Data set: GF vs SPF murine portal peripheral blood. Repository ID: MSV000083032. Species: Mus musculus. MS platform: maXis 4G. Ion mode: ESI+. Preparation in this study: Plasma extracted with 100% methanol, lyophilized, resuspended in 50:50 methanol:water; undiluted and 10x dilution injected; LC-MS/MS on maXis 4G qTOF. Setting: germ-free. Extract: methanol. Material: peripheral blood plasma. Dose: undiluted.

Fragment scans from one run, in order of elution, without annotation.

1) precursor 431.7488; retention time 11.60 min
over 50%: 184.0731. 15 to 50%: 86.0968, 125.0012, 140.9871, 189.0050, 190.9993, 211.0280, 231.0710. 4 to 15%: 104.1096, 163.0214, 174.9884, 176.9921, 185.0100, 191.0392, 217.0159, 229.0048, 251.0607, 383.1787.

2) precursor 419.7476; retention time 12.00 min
over 50%: 86.0976, 124.9996, 163.0141, 184.0751, 361.1630. 15 to 50%: 167.0053, 170.9982, 174.9883, 181.0218, 185.0119, 185.0785, 191.0042, 211.0243, 223.0260, 235.0379, 249.0414, 358.1685, 363.1664.

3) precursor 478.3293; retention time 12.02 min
over 50%: 478.3275. 15 to 50%: 184.0725, 476.4029. 4 to 15%: 86.0973, 106.0742, 109.0954, 121.0657, 155.0677, 163.0170, 167.1052, 177.1117, 178.9445, 243.1196, 307.1174, 311.1429, 357.2065, 438.1850, 476.2424.

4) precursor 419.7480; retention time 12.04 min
over 50%: 86.0973, 184.0755. 15 to 50%: 125.0024, 131.0004, 163.0156, 166.0624, 185.0120, 215.0137, 223.0276, 229.0385, 233.0803, 358.1677, 361.1652, 362.1681. 4 to 15%: 166.9993, 207.0304, 225.0227, 263.0538.

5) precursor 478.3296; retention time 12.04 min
over 50%: 478.3359. 15 to 50%: 89.0594, 97.1032, 104.1140, 124.9991, 337.2808, 419.2604. 4 to 15%: 98.1066, 137.0081, 158.9926, 178.0190, 208.9870, 234.0155, 339.2994, 373.1946, 444.3134, 467.1365, 475.2762.

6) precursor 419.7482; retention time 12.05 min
over 50%: 86.0979, 163.0152, 184.0747, 358.1713, 361.1686. 15 to 50%: 125.0023, 140.9850, 155.0026, 167.0019, 185.0149, 189.0059, 191.0032, 223.0259, 225.0201, 229.0358, 239.0563, 241.0393, 363.1578.

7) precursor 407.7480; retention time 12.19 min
over 50%: 337.1677, 339.1674. 15 to 50%: 86.0975, 125.0017, 163.0165, 170.9951, 181.0299, 184.0743, 189.0062, 239.0578, 334.1699, 335.1604, 338.1708, 407.7503. 4 to 15%: 167.0398, 174.9908, 225.0379, 227.0359.

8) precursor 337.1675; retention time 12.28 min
over 50%: 95.0851, 97.0667, 97.1058, 100.0712, 109.1043, 114.0929, 122.9790, 189.0057, 207.9370, 242.0571, 321.3187, 337.1700. 15 to 50%: 81.0699, 156.1419, 167.0175, 180.0314, 212.2053, 239.0339.

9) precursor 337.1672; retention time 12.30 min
over 50%: 97.1007, 184.0724, 253.0739, 335.1569, 337.1709. 15 to 50%: 85.1012, 95.0842, 98.1038, 100.0800, 121.0988, 135.1261, 146.9956, 149.1311, 152.9959, 189.0046, 240.2256, 267.0937, 335.3235.

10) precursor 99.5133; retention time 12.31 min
over 50%: 97.0107. 15 to 50%: 78.9991, 88.0040, 98.0084. 4 to 15%: 79.9992, 83.9968, 89.0017.

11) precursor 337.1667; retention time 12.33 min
over 50%: 97.1051, 184.0736, 198.1887, 199.0017, 250.2484, 321.3178. 15 to 50%: 81.0722, 130.9975, 157.0159, 160.9478, 164.9957, 207.2152, 216.8805, 220.8782, 242.0818, 251.2548, 280.1078, 303.3027.

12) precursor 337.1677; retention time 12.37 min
over 50%: 184.0751, 250.2545. 15 to 50%: 111.1141, 124.9983, 149.1343, 163.1512, 167.1501, 184.0134, 212.1957, 226.2564, 237.2583, 254.2509, 264.2685, 303.3008, 304.3146, 321.3130. 4 to 15%: 95.0831, 140.9807.

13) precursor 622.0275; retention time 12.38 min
over 50%: 622.0281. 4 to 15%: 165.9434, 184.0749, 228.9075, 244.9238, 245.9347, 247.9295, 248.9178, 267.9459, 290.9245, 331.9529, 373.9543, 393.9699, 540.0177, 558.0160, 618.4184, 619.3898. up to 4%: 222.9683.

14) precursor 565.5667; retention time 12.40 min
over 50%: 282.2802, 310.3101, 565.5666. 15 to 50%: 281.2934, 283.2822, 299.3076, 311.3131. 4 to 15%: 309.3286, 327.3343, 328.3445, 479.3407, 480.0918, 562.4255. up to 4%: 284.3028, 310.1531, 331.1367, 343.2145, 457.2532.

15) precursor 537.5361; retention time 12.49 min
over 50%: 282.2793, 537.5345. 15 to 50%: 281.2963, 283.2825, 299.3044. 4 to 15%: 300.3063. up to 4%: 310.3080.

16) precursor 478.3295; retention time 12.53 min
over 50%: 478.3247. 15 to 50%: 86.0981, 174.9901, 221.2235, 321.6631. 4 to 15%: 125.0024, 166.0631, 182.9822, 240.9953, 243.0443, 293.0584, 344.1053, 405.1901, 445.3155, 463.4531, 468.3240, 475.7608, 476.4462.

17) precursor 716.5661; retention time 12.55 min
over 50%: 184.0742, 264.2707. 15 to 50%: 252.2693, 518.4922, 536.5023, 698.5568. 4 to 15%: 124.9996, 265.2734, 266.2793, 282.2810, 385.2751, 506.4907, 520.5049, 537.5074, 699.5610, 700.5614. up to 4%: 86.0982, 185.0751.

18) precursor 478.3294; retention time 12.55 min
over 50%: 478.3350. 15 to 50%: 86.0933, 163.0150, 172.0049, 177.0876, 184.0703, 188.9875, 200.9930, 245.0813, 271.1150, 316.8441, 407.7467, 408.7678, 419.2568, 431.8661. 4 to 15%: 193.1256, 314.1077, 466.9201.

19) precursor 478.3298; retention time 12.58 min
over 50%: 478.3289. 15 to 50%: 97.1018, 111.1187, 153.9910, 155.9935, 163.0201, 165.0149, 187.0861, 188.1118, 214.0838, 259.0986, 273.2739, 297.0211, 337.2396, 406.1986, 458.2955, 475.4123, 476.4170.

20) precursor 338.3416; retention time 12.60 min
over 50%: 338.3409. 4 to 15%: 83.0858, 86.0620, 97.1025, 102.0920, 107.0835, 111.1171, 116.1066, 121.1004, 123.1166, 125.0995, 128.1092, 135.1181, 142.1228, 184.0711, 193.1963, 321.3174, 322.3249.

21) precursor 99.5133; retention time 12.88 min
over 50%: 88.0051, 97.0102. 15 to 50%: 89.0021, 98.0058. 4 to 15%: 79.0003.

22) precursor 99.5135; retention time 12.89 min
over 50%: 97.0097. 15 to 50%: 88.0050, 89.0019, 98.0093. 4 to 15%: 79.0017, 79.9942, 93.9995, 97.0929.

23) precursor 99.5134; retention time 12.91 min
over 50%: 88.0064, 97.0099, 98.0073. 15 to 50%: 89.0028. 4 to 15%: 78.9998, 79.9998.

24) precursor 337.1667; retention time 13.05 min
over 50%: 97.1009, 112.1237, 128.1026, 184.0771, 249.1042, 296.3245, 303.3103. 15 to 50%: 83.0882, 86.0966, 111.1204, 123.1182, 125.1349, 139.1096, 149.0967, 149.1287, 153.1688, 172.1118, 227.0571.

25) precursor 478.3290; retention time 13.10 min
over 50%: 478.3275. 15 to 50%: 158.9645, 163.0000, 163.0215, 184.0693, 193.0892, 200.9949, 213.0187, 226.0557, 239.0610, 241.9554, 345.9525, 403.2379, 421.2138, 456.9719, 458.9908, 459.1673, 476.3063.

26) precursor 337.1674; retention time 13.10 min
over 50%: 97.1060, 337.1642. 15 to 50%: 83.0860, 109.1030, 129.0903, 135.1187, 165.0587, 184.0785, 193.0801, 198.0200, 198.1832, 211.8702, 245.0854, 263.1635, 320.9156, 321.3121, 335.2220, 335.2908.

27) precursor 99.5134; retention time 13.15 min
over 50%: 88.0056, 97.0113, 98.0082. 15 to 50%: 78.9998, 89.0044. 4 to 15%: 80.0005, 83.9982. up to 4%: 75.9479, 97.9528.

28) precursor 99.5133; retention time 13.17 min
over 50%: 88.0056, 97.0108. 15 to 50%: 89.0032, 98.0080. 4 to 15%: 78.9999, 79.9981, 83.9972. up to 4%: 84.9935.

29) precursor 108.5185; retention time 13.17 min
over 50%: 98.0167. 15 to 50%: 79.0006, 80.9410, 86.0129, 88.0069, 106.0154, 107.0107.

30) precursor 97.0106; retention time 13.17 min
over 50%: 88.0058, 97.0103. 4 to 15%: 79.0015. up to 4%: 88.0863.

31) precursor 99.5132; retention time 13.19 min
over 50%: 88.0050, 97.0105. 15 to 50%: 89.0030, 98.0087. 4 to 15%: 78.9993, 79.9969, 83.9960. up to 4%: 84.9471, 90.0016.

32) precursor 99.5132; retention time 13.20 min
over 50%: 88.0055, 97.0107. 15 to 50%: 79.0002, 89.0032, 98.0084. 4 to 15%: 79.9985, 83.9983. up to 4%: 88.9332, 95.0431.

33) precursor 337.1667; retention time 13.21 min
over 50%: 83.0866, 89.0576, 97.1025, 135.1183, 167.0015, 184.0777, 189.0031, 199.0244, 201.0054, 203.1036, 214.1158, 218.8678, 225.0411, 240.1229, 267.0981, 290.8831, 321.3139, 335.1495.

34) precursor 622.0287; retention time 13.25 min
over 50%: 622.0282. 4 to 15%: 184.0743, 212.9146, 227.9258, 245.9373, 267.9417, 269.9335, 270.9153, 289.9429, 329.9529, 351.9481, 413.9711, 477.9965, 540.0073, 558.0192. up to 4%: 229.9196, 247.9348, 455.9873.

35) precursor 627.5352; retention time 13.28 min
over 50%: 627.5378. 15 to 50%: 119.0873, 184.0737, 341.3058, 625.5203. 4 to 15%: 123.0462, 137.0601, 153.9886, 214.8357, 233.1925, 326.1023, 371.3568, 490.0911, 547.6524, 548.6473, 574.6263, 582.6351, 625.4324.

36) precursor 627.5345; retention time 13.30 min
over 50%: 627.5323. 4 to 15%: 91.0557, 93.0677, 109.1002, 133.0948, 136.9227, 137.1344, 147.1233, 154.9323, 184.0703, 256.9530, 341.2982, 342.3081, 443.7460, 486.8987, 541.2936, 625.2975, 625.5294.

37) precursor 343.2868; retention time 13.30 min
over 50%: 184.0721, 264.2681. 4 to 15%: 86.0982, 95.0870, 96.0814, 113.0589, 125.0012, 141.9613, 151.9286, 161.1007, 194.1871, 207.0344, 221.1430, 244.0227, 253.1072, 265.2794, 279.9082, 343.2857.

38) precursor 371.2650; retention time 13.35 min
over 50%: 371.2632. 15 to 50%: 162.9469, 180.9599. 4 to 15%: 79.0538, 86.0993, 118.9215, 124.0869, 149.1356, 184.0749, 198.9666, 258.0404, 264.2682, 362.2597, 362.7660, 369.3537. up to 4%: 93.0694, 121.1050, 216.9759.

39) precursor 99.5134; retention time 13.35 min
over 50%: 87.0059, 88.0046, 96.0105, 97.0100. 15 to 50%: 79.0002, 98.0077. 4 to 15%: 79.9982, 83.9983, 89.0079, 89.0255. up to 4%: 88.1058.

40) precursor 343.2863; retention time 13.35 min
over 50%: 184.0747. 15 to 50%: 264.2682, 265.2737. 4 to 15%: 79.0594, 86.0965, 109.1046, 125.0000, 172.9572, 198.1323, 199.9763, 212.8594, 227.8721, 256.9022, 257.8783, 266.7935, 270.1858, 282.9077, 307.1752.

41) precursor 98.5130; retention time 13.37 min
over 50%: 87.0048, 88.0050, 96.0105, 97.0104. 15 to 50%: 77.9995. 4 to 15%: 79.0021, 79.0198, 82.9963, 83.9965, 87.1019, 87.9704, 88.0635, 89.0063, 93.0033, 93.9583, 96.0939.

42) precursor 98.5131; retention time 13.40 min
over 50%: 87.0049, 96.0102. 15 to 50%: 78.0001, 88.0045, 97.0105. 4 to 15%: 86.0076, 90.9488. up to 4%: 77.0030, 78.9994, 79.0147, 79.9981, 81.9359, 85.0078, 88.0238, 95.0125, 96.0779, 96.1223.

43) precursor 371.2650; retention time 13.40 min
over 50%: 371.2659. 15 to 50%: 162.9478, 180.9595, 198.9672, 264.2717, 369.3512. 4 to 15%: 86.0982, 118.9200, 129.0568, 136.9336, 184.0770, 216.9785, 240.0340, 252.1540, 258.0353, 356.2569, 362.2538, 362.7620.

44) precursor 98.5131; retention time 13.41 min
over 50%: 87.0050. 15 to 50%: 77.9988, 96.0109, 97.0114. 4 to 15%: 86.0088, 88.0053, 88.0213, 90.9485. up to 4%: 74.9749, 77.0015, 81.9612, 89.0045, 91.9874, 95.0120.

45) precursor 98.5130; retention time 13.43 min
over 50%: 87.0053, 96.0099. 15 to 50%: 97.0107. 4 to 15%: 78.0004, 79.0004, 82.9963, 88.0054, 95.0134. up to 4%: 77.0022, 83.9985, 88.0274.

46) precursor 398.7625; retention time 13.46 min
over 50%: 184.0753, 337.2056, 379.2512, 388.2586. 15 to 50%: 86.0979, 256.0034, 319.1961, 338.2117, 367.1977, 370.7468, 379.7568, 388.7592, 389.2592. 4 to 15%: 95.0859, 237.9974, 278.1450, 339.2269, 370.2441.

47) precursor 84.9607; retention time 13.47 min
over 50%: 84.9607. 4 to 15%: 81.5520.

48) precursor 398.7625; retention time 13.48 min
over 50%: 337.2050, 379.2496. 15 to 50%: 125.0005, 163.0148, 184.0743, 256.0005, 319.1976, 331.2196, 338.2048, 339.2161, 370.2431, 379.7518, 380.2688, 388.2546, 388.7581. 4 to 15%: 181.0263, 237.9958, 274.0142.

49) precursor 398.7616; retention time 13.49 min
over 50%: 337.2061, 388.2578. 15 to 50%: 86.0969, 163.0175, 184.0731, 269.1378, 313.2034, 319.1965, 338.2081, 379.2497, 379.7516. 4 to 15%: 217.0794, 320.1991, 321.2138, 339.2188, 371.2651, 380.2521, 388.7613.

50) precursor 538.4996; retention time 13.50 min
over 50%: 498.4961, 507.4996. 15 to 50%: 232.9283, 505.7363. 4 to 15%: 83.0835, 101.9840, 273.9215, 342.9185, 356.0876, 395.4829, 409.4995, 439.5161, 442.4775, 449.2985, 451.9915, 469.6924, 497.9573, 502.7645.

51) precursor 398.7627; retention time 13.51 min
over 50%: 337.2032. 15 to 50%: 163.0167, 319.1952, 355.2173, 379.2533, 388.2594. 4 to 15%: 79.0555, 86.0997, 121.1024, 133.9716, 186.9270, 238.9306, 260.1333, 338.2070, 379.7487, 380.7677, 389.2539, 398.7589.

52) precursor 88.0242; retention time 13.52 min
over 50%: 78.0017. 15 to 50%: 85.0047, 86.0102.

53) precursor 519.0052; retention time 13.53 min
over 50%: 507.5005. 15 to 50%: 95.0095, 142.0204, 362.2691, 367.9258, 372.1244, 413.6668, 417.0850, 419.1575, 442.5000, 451.3534, 451.6759, 454.7835, 465.4482, 468.0506, 468.1947, 498.4996, 508.5132.

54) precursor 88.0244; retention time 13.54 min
over 50%: 82.9965, 85.0071, 86.0066. 15 to 50%: 77.9996, 78.9949, 79.0201, 86.0260.

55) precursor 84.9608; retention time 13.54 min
over 50%: 84.9608.

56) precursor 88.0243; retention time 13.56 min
over 50%: 86.0046. 15 to 50%: 77.0042, 78.0008, 81.9998.

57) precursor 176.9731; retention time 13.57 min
over 50%: 131.0025, 149.0133. 15 to 50%: 84.9617, 116.9999, 128.9509, 135.9277, 135.9503, 141.0322, 144.0614, 153.9389, 162.9743, 165.9178, 167.0209, 171.9858, 176.9701. 4 to 15%: 130.0318, 134.9414, 139.0051.

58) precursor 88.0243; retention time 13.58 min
over 50%: 86.0088. 15 to 50%: 77.9997, 82.9968. 4 to 15%: 81.9368, 86.0371.

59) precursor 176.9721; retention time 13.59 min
over 50%: 84.9609, 135.9249, 149.0087. 15 to 50%: 94.9026, 111.9953, 112.9912, 118.9249, 119.0532, 128.9531, 131.0009, 131.9904, 144.0309, 153.9798, 154.0381, 154.9390, 164.0040, 167.0210, 169.9807.

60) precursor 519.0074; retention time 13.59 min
over 50%: 498.4961, 507.4958. 15 to 50%: 95.0118, 200.9381, 236.9250, 320.9166, 327.2705, 331.9533, 364.8743, 368.8312, 381.2883, 395.8934, 429.7799, 451.4843, 454.0716, 469.8898, 498.9932. 4 to 15%: 469.6574.
